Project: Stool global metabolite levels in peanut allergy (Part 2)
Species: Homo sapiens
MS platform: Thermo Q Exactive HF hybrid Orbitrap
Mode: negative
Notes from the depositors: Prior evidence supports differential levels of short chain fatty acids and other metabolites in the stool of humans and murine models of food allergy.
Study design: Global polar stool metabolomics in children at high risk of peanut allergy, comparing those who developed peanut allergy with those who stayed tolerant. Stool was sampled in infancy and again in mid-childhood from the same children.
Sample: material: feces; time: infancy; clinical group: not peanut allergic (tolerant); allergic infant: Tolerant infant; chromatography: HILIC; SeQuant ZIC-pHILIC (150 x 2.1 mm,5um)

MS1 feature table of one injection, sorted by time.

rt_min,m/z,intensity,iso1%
15.07,112.051,3.1e4,-
15.09,294.993,1.9e5,-
15.09,158.934,1.9e5,-
15.09,85.028,8.5e4,-
15.09,260.873,8.4e4,-
15.09,293.997,4.9e4,-
15.09,372.970,4.0e4,-
15.09,380.822,3.4e4,-
15.09,827.267,3.3e4,-
15.09,163.061,3.1e4,-
15.11,111.008,1.7e5,-
15.11,96.942,1.2e5,-
15.11,89.039,5.1e4,-
15.11,123.901,3.1e4,-
15.13,192.910,3.9e4,-
15.15,224.906,8.2e4,-
15.15,189.040,5.8e4,-
15.15,212.989,4.5e4,-
15.15,264.899,4.5e4,-
15.15,116.928,4.1e4,-
15.15,80.964,3.0e4,-
15.17,101.023,5.3e4,-
15.17,102.055,3.8e4,-
15.19,98.955,5.7e4,-
15.19,89.008,4.5e4,-
15.19,213.001,4.1e4,-
15.19,94.963,3.5e4,-
15.21,114.055,3.0e4,-
15.21,103.998,2.9e4,-
15.23,205.035,6.8e4,-
15.23,105.935,4.3e4,-
15.23,230.999,3.8e4,-
15.27,143.071,4.8e4,-
15.27,93.018,4.2e4,-
15.27,113.024,3.3e4,-
15.29,166.054,1.1e5,-
15.29,171.139,7.1e4,-
15.29,351.057,4.9e4,-
15.29,174.476,4.1e4,-
15.29,128.035,3.9e4,-
15.32,129.055,4.7e4,-
15.32,94.996,3.8e4,-
15.32,103.039,2.8e4,-
15.34,87.008,1.4e5,-
15.34,93.000,5.3e4,-
15.34,258.981,4.3e4,-
15.34,75.008,4.1e4,-
15.34,260.041,3.0e4,-
15.34,111.019,3.0e4,-
15.36,131.034,8.0e4,-
15.36,89.008,5.3e4,-
15.38,218.988,1.0e5,-
15.38,102.055,3.8e4,-
15.38,115.039,3.8e4,-
15.38,176.070,3.4e4,-
15.40,80.011,7.7e4,-
15.40,175.575,4.1e4,-
15.40,324.953,3.9e4,-
15.40,129.091,3.6e4,-
15.40,94.992,3.3e4,-
15.42,134.960,7.6e4,-
15.42,111.019,3.0e4,-
15.42,98.966,3.0e4,-
15.42,165.040,3.0e4,-
15.49,89.038,4.5e4,-
15.53,115.076,1.3e5,5
15.53,101.023,4.6e4,-
15.53,315.066,3.9e4,-
15.53,94.992,3.2e4,-
15.53,135.044,2.9e4,-
15.55,235.953,7.7e4,-
15.55,116.928,3.2e4,-
15.57,93.018,3.6e4,-
15.59,115.039,3.4e4,-
15.62,96.976,4.4e4,-
15.64,94.996,3.6e4,-
15.64,123.901,3.0e4,-
15.70,129.055,3.7e4,-
15.70,98.966,3.2e4,-
15.70,128.035,2.9e4,-
15.72,105.935,4.9e4,-
15.72,129.103,4.8e4,-
15.72,89.038,4.7e4,-
15.72,143.071,4.6e4,-
15.72,161.045,3.8e4,-
15.72,102.055,2.8e4,-
15.74,117.018,1.6e5,-
15.74,93.018,3.2e4,-
15.76,96.976,3.4e4,-
15.80,91.039,9.4e4,-
15.80,93.000,5.3e4,-
15.80,94.963,3.8e4,-
15.80,102.055,3.1e4,-
15.82,115.039,3.8e4,-
15.84,89.039,3.8e4,-
15.84,94.997,2.9e4,-
15.86,89.008,4.6e4,-
15.88,94.963,3.5e4,-
15.91,161.045,3.5e4,-
15.93,96.976,3.8e4,-
